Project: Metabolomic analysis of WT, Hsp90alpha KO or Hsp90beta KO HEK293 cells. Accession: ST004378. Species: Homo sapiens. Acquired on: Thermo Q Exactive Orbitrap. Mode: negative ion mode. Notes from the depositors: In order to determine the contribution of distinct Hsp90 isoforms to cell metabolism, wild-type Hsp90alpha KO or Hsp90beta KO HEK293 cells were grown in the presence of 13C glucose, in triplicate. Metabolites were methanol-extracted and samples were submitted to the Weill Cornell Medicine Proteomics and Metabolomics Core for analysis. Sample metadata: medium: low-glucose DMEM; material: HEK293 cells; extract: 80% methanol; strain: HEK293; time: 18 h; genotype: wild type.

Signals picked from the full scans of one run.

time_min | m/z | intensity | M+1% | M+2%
9.75 | 362.103 | 1.1e5 | - | -
9.75 | 642.335 | 9.8e4 | - | -
9.75 | 165.051 | 7.3e4 | - | -
9.75 | 188.068 | 7.1e4 | - | -
9.75 | 533.241 | 6.6e4 | - | -
9.75 | 304.151 | 6.5e4 | - | -
9.75 | 773.411 | 5.7e4 | - | -
9.75 | 169.025 | 4.3e4 | - | -
9.75 | 830.655 | 3.8e4 | - | -
9.75 | 176.035 | 3.4e4 | - | -
9.75 | 259.105 | 3.4e4 | - | -
9.77 | 118.018 | 1.4e5 | - | -
9.77 | 287.076 | 8.5e4 | - | -
9.77 | 678.348 | 6.9e4 | - | -
9.77 | 166.062 | 5.5e4 | - | -
9.79 | 380.190 | 3.1e5 | - | -
9.79 | 237.109 | 2.1e5 | - | -
9.79 | 260.094 | 1.8e5 | - | -
9.79 | 424.154 | 1.6e5 | - | -
9.79 | 162.041 | 1.4e5 | - | -
9.79 | 416.201 | 9.3e4 | - | -
9.79 | 261.067 | 9.2e4 | - | -
9.79 | 88.043 | 8.0e4 | - | -
9.79 | 375.153 | 6.2e4 | - | -
9.79 | 281.249 | 5.0e4 | - | -
9.79 | 134.509 | 3.5e4 | - | -
9.81 | 119.048 | 3.8e5 | - | -
9.81 | 202.083 | 2.1e5 | - | -
9.81 | 273.120 | 1.4e5 | - | -
9.81 | 406.126 | 1.1e5 | - | -
9.81 | 132.030 | 9.2e4 | - | -
9.81 | 329.040 | 7.6e4 | - | -
9.81 | 110.072 | 5.0e4 | - | -
9.83 | 155.059 | 3.7e5 | 6 | -
9.83 | 161.045 | 2.8e5 | - | -
9.83 | 136.052 | 2.0e5 | - | -
9.83 | 339.142 | 1.5e5 | - | -
9.83 | 335.077 | 1.3e5 | - | -
9.83 | 285.131 | 1.2e5 | - | -
9.83 | 274.124 | 1.1e5 | - | -
9.83 | 93.335 | 1.0e5 | - | -
9.83 | 394.114 | 9.9e4 | - | -
9.83 | 348.140 | 9.6e4 | - | -
9.83 | 162.077 | 8.9e4 | - | -
9.83 | 244.094 | 6.4e4 | - | -
9.83 | 252.039 | 5.2e4 | - | -
9.83 | 260.063 | 5.2e4 | - | -
9.83 | 227.087 | 5.1e4 | - | -
9.83 | 442.137 | 4.4e4 | - | -
9.83 | 436.142 | 3.8e4 | - | -
9.83 | 272.099 | 3.1e4 | - | -
9.85 | 149.055 | 3.6e5 | - | -
9.85 | 239.077 | 3.5e5 | - | -
9.85 | 105.038 | 2.8e5 | - | -
9.85 | 412.143 | 2.2e5 | - | -
9.85 | 448.154 | 1.1e5 | - | -
9.85 | 400.131 | 9.4e4 | - | -
9.85 | 239.040 | 9.3e4 | - | -
9.85 | 214.018 | 9.0e4 | - | -
9.85 | 275.065 | 8.5e4 | - | -
9.85 | 390.148 | 8.2e4 | - | -
9.85 | 325.126 | 7.2e4 | - | -
9.85 | 225.062 | 7.2e4 | - | -
9.85 | 238.010 | 6.5e4 | - | -
9.85 | 170.043 | 6.4e4 | - | -
9.85 | 315.093 | 5.8e4 | - | -
9.85 | 113.061 | 5.1e4 | - | -
9.85 | 152.046 | 4.8e4 | - | -
9.85 | 365.072 | 4.8e4 | - | -
9.87 | 176.009 | 3.6e5 | - | -
9.87 | 143.035 | 2.7e5 | - | -
9.87 | 232.065 | 2.4e5 | - | -
9.87 | 321.113 | 1.6e5 | - | -
9.87 | 178.006 | 1.3e5 | - | -
9.87 | 154.067 | 1.2e5 | - | -
9.87 | 231.082 | 9.4e4 | - | -
9.87 | 203.029 | 8.6e4 | - | -
9.87 | 118.061 | 7.8e4 | - | -
9.87 | 134.025 | 7.0e4 | - | -
9.87 | 329.138 | 5.3e4 | - | -
9.87 | 155.035 | 4.9e4 | - | -
9.87 | 100.040 | 4.3e4 | - | -
9.87 | 85.004 | 4.0e4 | - | -
9.87 | 104.438 | 3.6e4 | - | -
9.89 | 118.054 | 3.8e5 | - | -
9.89 | 212.021 | 2.5e5 | - | -
9.89 | 276.040 | 1.1e5 | - | -
9.89 | 110.036 | 9.2e4 | - | -
9.89 | 283.053 | 6.5e4 | - | -
9.89 | 319.100 | 6.2e4 | - | -
9.89 | 89.037 | 6.0e4 | - | -
9.89 | 153.019 | 5.1e4 | - | -
9.89 | 187.080 | 5.0e4 | - | -
9.89 | 87.045 | 4.8e4 | - | -
9.89 | 274.021 | 4.2e4 | - | -
9.89 | 223.056 | 4.1e4 | - | -
9.89 | 141.048 | 3.8e4 | - | -
9.89 | 215.092 | 3.8e4 | - | -
9.91 | 113.024 | 3.2e5 | - | -
9.91 | 236.065 | 1.8e5 | - | -
9.91 | 191.067 | 1.4e5 | - | -
9.91 | 216.028 | 8.8e4 | - | -
9.91 | 386.083 | 8.7e4 | - | -
9.91 | 341.094 | 7.5e4 | - | -
9.91 | 97.029 | 3.7e4 | - | -
9.91 | 185.083 | 3.4e4 | - | -
9.93 | 285.064 | 3.3e5 | - | -
9.93 | 292.069 | 1.3e5 | - | -
9.93 | 221.067 | 1.0e5 | - | -
9.93 | 402.104 | 7.1e4 | - | -
9.93 | 422.094 | 6.6e4 | - | -
9.93 | 293.093 | 6.3e4 | - | -
9.93 | 331.056 | 5.4e4 | - | -
9.93 | 270.003 | 4.5e4 | - | -
9.93 | 155.091 | 4.5e4 | - | -
9.95 | 261.063 | 3.2e5 | - | -
9.95 | 165.971 | 2.0e5 | - | -
9.95 | 194.049 | 1.4e5 | - | -
9.95 | 126.031 | 1.1e5 | - | -
9.95 | 303.002 | 9.0e4 | - | -
9.95 | 167.968 | 6.6e4 | - | -
9.95 | 227.971 | 4.8e4 | - | -
9.95 | 192.990 | 4.5e4 | - | -
9.95 | 445.158 | 4.3e4 | - | -
9.95 | 152.047 | 4.2e4 | - | -
9.95 | 83.671 | 4.1e4 | - | -
9.95 | 243.062 | 3.4e4 | - | -
9.95 | 171.041 | 3.1e4 | - | -
9.97 | 248.053 | 3.7e5 | - | -
9.97 | 190.015 | 3.5e5 | - | -
9.97 | 251.063 | 3.4e5 | - | -
9.97 | 342.074 | 2.1e5 | - | -
9.97 | 376.045 | 1.9e5 | - | -
9.97 | 265.048 | 1.3e5 | - | -
9.97 | 327.046 | 7.0e4 | - | -
9.97 | 144.078 | 5.9e4 | - | -
9.97 | 217.058 | 5.7e4 | - | -
9.97 | 332.111 | 5.4e4 | - | -
9.97 | 119.039 | 4.7e4 | - | -
9.97 | 183.103 | 4.1e4 | - | -
9.97 | 220.887 | 3.4e4 | - | -
9.97 | 325.039 | 3.1e4 | - | -
9.99 | 161.057 | 3.3e5 | - | -
9.99 | 392.040 | 2.8e5 | - | -
9.99 | 301.059 | 1.8e5 | - | -
9.99 | 467.089 | 1.6e5 | - | -
9.99 | 496.178 | 1.4e5 | - | -
9.99 | 277.059 | 1.3e5 | - | -
9.99 | 194.059 | 1.0e5 | - | -
9.99 | 208.985 | 1.0e5 | - | -
9.99 | 566.145 | 6.7e4 | - | -
9.99 | 386.011 | 6.6e4 | - | -
9.99 | 137.987 | 5.4e4 | - | -
9.99 | 139.017 | 5.4e4 | - | -
9.99 | 472.178 | 4.8e4 | - | -
9.99 | 141.092 | 3.9e4 | - | -
10.01 | 279.077 | 3.6e5 | - | -
10.01 | 370.058 | 2.8e5 | - | -
10.01 | 211.001 | 2.2e5 | - | -
10.01 | 460.167 | 1.9e5 | - | -
10.01 | 322.088 | 1.8e5 | - | -
10.01 | 304.071 | 1.6e5 | - | -
10.01 | 402.006 | 8.5e4 | - | -
10.01 | 592.106 | 6.5e4 | - | -
10.01 | 331.145 | 5.9e4 | - | -
10.01 | 216.018 | 4.8e4 | - | -
10.01 | 169.098 | 4.0e4 | - | -
10.01 | 178.051 | 3.0e4 | - | -
10.03 | 587.162 | 3.8e5 | 18 | -
10.03 | 206.010 | 1.9e5 | - | -
10.03 | 418.001 | 1.4e5 | - | -
10.03 | 292.036 | 6.3e4 | - | -
10.03 | 221.984 | 5.4e4 | - | -
10.03 | 133.014 | 5.0e4 | - | -
10.03 | 139.999 | 4.4e4 | - | -
10.03 | 335.095 | 4.4e4 | - | -
10.03 | 208.036 | 3.9e4 | - | -
10.03 | 258.052 | 3.6e4 | - | -
10.03 | 167.035 | 3.2e4 | - | -
10.03 | 189.031 | 2.9e4 | - | -
10.03 | 88.012 | 2.9e4 | - | -
10.03 | 140.024 | 2.9e4 | - | -
10.05 | 404.104 | 3.6e5 | - | -
10.05 | 79.957 | 2.1e5 | - | -
10.05 | 273.000 | 1.8e5 | - | -
10.05 | 613.125 | 1.3e5 | - | -
10.05 | 505.106 | 1.2e5 | - | -
10.05 | 543.016 | 1.0e5 | - | -
10.05 | 286.978 | 9.0e4 | - | -
10.05 | 292.059 | 8.6e4 | - | -
10.05 | 218.078 | 7.0e4 | - | -
10.05 | 133.052 | 5.5e4 | - | -
10.05 | 477.146 | 4.8e4 | - | -
10.05 | 150.056 | 4.2e4 | - | -
10.05 | 170.082 | 3.7e4 | - | -
10.07 | 396.018 | 1.3e5 | - | -
10.07 | 630.127 | 1.1e5 | - | -
10.07 | 191.056 | 7.3e4 | - | -
10.07 | 396.006 | 5.0e4 | - | -
10.07 | 524.082 | 4.9e4 | - | -
